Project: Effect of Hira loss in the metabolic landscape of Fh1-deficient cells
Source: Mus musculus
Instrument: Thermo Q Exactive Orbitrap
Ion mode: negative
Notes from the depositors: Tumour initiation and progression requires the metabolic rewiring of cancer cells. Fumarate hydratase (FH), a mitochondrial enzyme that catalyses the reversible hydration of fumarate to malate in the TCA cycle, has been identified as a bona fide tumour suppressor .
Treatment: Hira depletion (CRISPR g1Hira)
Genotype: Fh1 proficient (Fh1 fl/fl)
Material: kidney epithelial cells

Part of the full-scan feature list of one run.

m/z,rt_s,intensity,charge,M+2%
167.054,217,9.1e4,-,-
268.947,222,3.0e5,-,-
178.815,222,1.7e5,-,-
320.011,222,1.6e5,-,-
156.989,223,3.5e5,-,-
79.956,223,9.1e4,-,-
346.924,223,8.9e4,-,-
135.031,224,2.3e5,-,-
125.900,225,1.4e5,-,-
125.025,225,1.0e5,-,-
193.072,229,1.5e5,-,-
137.025,229,1.1e5,-,-
273.077,230,8.4e5,-,-
444.200,230,7.5e5,1,-
484.165,230,1.3e5,-,-
266.063,230,1.3e5,-,-
270.738,230,1.3e5,-,-
226.084,230,1.2e5,-,-
220.767,230,1.2e5,-,-
138.020,231,8.2e5,-,-
224.763,231,1.8e5,-,-
209.949,231,1.2e5,-,-
300.121,231,1.1e5,-,-
237.951,231,1.1e5,-,-
190.016,231,8.7e4,-,-
222.765,232,2.5e5,-,-
93.035,233,1.2e6,-,-
313.932,233,6.5e5,-,-
247.094,233,3.3e5,-,-
130.080,233,1.4e5,-,-
152.003,233,1.1e5,-,-
130.090,234,8.8e5,-,-
130.094,234,4.6e5,-,-
236.060,234,2.9e5,-,-
449.179,234,2.4e5,-,-
128.071,234,1.5e5,-,-
236.954,234,1.4e5,-,-
465.189,234,1.1e5,-,-
314.931,234,8.9e4,-,-
129.033,235,4.9e5,-,-
122.033,235,9.8e4,-,-
213.013,237,5.9e5,-,-
280.079,237,2.7e5,-,-
344.151,237,1.1e5,-,-
191.031,238,3.3e5,-,-
131.085,238,2.9e5,-,-
125.900,238,1.4e5,-,-
144.067,238,1.1e5,-,-
341.120,238,8.6e4,-,-
550.212,239,2.3e5,-,-
150.017,240,5.7e5,-,-
128.043,240,4.9e5,-,-
128.072,240,3.4e5,-,-
177.034,240,3.3e5,-,-
128.028,240,3.1e5,-,-
172.143,240,2.4e5,-,-
128.046,240,2.2e5,-,-
82.030,240,1.7e5,-,-
226.013,240,1.1e5,-,-
169.066,240,1.0e5,-,-
127.998,241,4.5e5,-,-
158.082,241,3.2e5,-,-
131.084,241,2.8e5,-,-
322.115,241,1.2e5,-,-
185.093,241,1.2e5,-,-
327.998,241,1.1e5,-,-
129.033,242,9.6e5,1,-
261.114,242,1.2e5,-,-
167.054,242,1.1e5,-,-
282.253,242,1.0e5,-,-
379.979,244,3.1e5,-,-
72.993,244,9.3e4,-,-
176.057,245,3.8e5,-,-
129.020,245,2.8e5,-,-
303.001,245,2.6e5,-,-
303.998,245,2.1e5,-,-
510.247,245,1.8e5,-,-
430.085,245,1.5e5,-,-
92.022,245,1.2e5,-,-
641.173,245,1.1e5,-,-
279.060,246,1.2e6,1,-
490.149,246,3.4e5,1,-
306.077,246,1.4e5,-,-
245.067,246,9.2e4,-,-
126.905,247,8.8e5,-,-
128.042,247,6.5e5,-,-
78.919,247,2.6e5,-,-
701.236,247,1.2e5,-,-
215.838,247,1.2e5,-,-
312.729,247,1.1e5,-,-
131.010,247,1.1e5,-,-
185.065,247,1.1e5,-,-
128.032,248,9.2e5,-,-
129.092,248,8.7e5,-,-
227.961,248,4.7e5,-,-
189.088,248,2.7e5,-,-
140.987,249,5.4e5,-,-
135.045,249,2.4e5,-,-
314.728,249,1.5e5,-,-
184.109,249,1.1e5,-,-
165.077,250,2.0e5,-,-
294.120,250,1.3e5,-,-
145.015,250,1.3e5,-,-
223.134,250,9.3e4,-,-
201.041,250,9.3e4,-,-
317.079,254,1.7e5,-,-
213.186,254,1.1e5,-,-
130.082,255,3.4e5,-,-
146.039,255,1.3e5,-,-
116.072,256,4.5e5,-,-
130.051,256,1.4e5,-,-
260.130,256,1.3e5,-,-
269.104,257,3.9e5,-,-
208.029,257,3.7e5,-,-
126.020,257,3.7e5,-,-
253.051,257,3.5e5,-,-
178.072,257,2.4e5,-,-
224.791,257,1.9e5,-,-
317.140,257,1.2e5,-,-
176.844,257,9.2e4,-,-
342.135,259,3.1e5,-,-
71.014,259,2.2e5,-,-
220.793,259,1.5e5,-,-
314.141,259,1.0e5,-,-
355.099,259,9.9e4,-,-
327.109,259,9.2e4,-,-
341.176,259,9.1e4,-,-
329.125,259,8.7e4,-,-
381.204,260,7.2e5,1,-
144.030,260,6.4e5,-,-
130.083,260,4.9e5,-,-
130.083,260,4.2e5,-,-
328.156,260,3.5e5,1,-
304.053,260,3.2e5,-,-
130.094,260,2.2e5,-,-
125.901,260,1.7e5,-,-
307.167,260,1.5e5,-,-
195.045,260,1.3e5,-,-
130.048,260,1.3e5,-,-
168.067,260,1.2e5,-,-
130.127,260,1.1e5,-,-
344.151,260,1.0e5,-,-
178.843,260,9.9e4,-,-
93.035,261,1.1e6,-,-
98.025,261,4.1e5,-,-
132.092,261,2.7e5,-,-
222.792,261,2.2e5,-,-
325.157,261,2.0e5,1,-
84.045,261,1.3e5,-,-
130.126,261,1.3e5,-,-
125.097,261,1.1e5,-,-
166.061,261,1.0e5,-,-
127.051,261,1.0e5,-,-
250.069,261,9.5e4,-,-
139.051,261,8.8e4,-,-
130.093,262,5.3e5,-,-
104.035,262,3.2e5,-,-
146.052,263,2.7e5,-,-
361.039,263,1.4e5,-,-
130.095,263,1.2e5,-,-
137.025,264,1.6e5,-,-
110.000,264,1.2e5,-,-
146.040,265,2.5e5,-,-
397.989,265,1.7e5,-,-
283.069,265,1.1e5,-,-
74.025,267,8.4e5,-,-
80.917,267,2.9e5,-,-
70.030,267,1.1e5,-,-
122.976,267,1.1e5,-,-
293.100,268,1.8e5,-,-
267.074,268,1.4e5,-,-
125.900,268,1.0e5,-,-
147.043,269,1.7e5,-,-
357.134,269,1.5e5,-,-
78.919,270,2.2e5,-,-
209.042,270,8.7e4,-,-
80.917,271,2.7e5,-,-
146.051,271,2.2e5,-,-
146.041,271,1.9e5,-,-
176.003,271,1.4e5,-,-
350.121,271,1.2e5,-,-
223.029,271,1.1e5,-,-
79.956,271,1.0e5,-,-
146.054,271,1.0e5,-,-
227.970,271,9.8e4,-,-
116.929,272,2.2e5,-,-
148.037,272,2.1e5,-,-
132.868,272,1.6e5,-,-
115.921,272,1.5e5,-,-
180.813,272,1.3e5,-,-
151.043,272,1.0e5,-,-
449.178,272,9.8e4,-,-
381.977,272,8.9e4,-,-
337.088,274,1.6e5,-,-
216.088,274,1.6e5,-,-
176.818,274,1.5e5,-,-
141.075,274,1.3e5,-,-
365.999,274,9.6e4,-,-
111.045,274,9.2e4,-,-
319.077,275,6.9e5,1,7
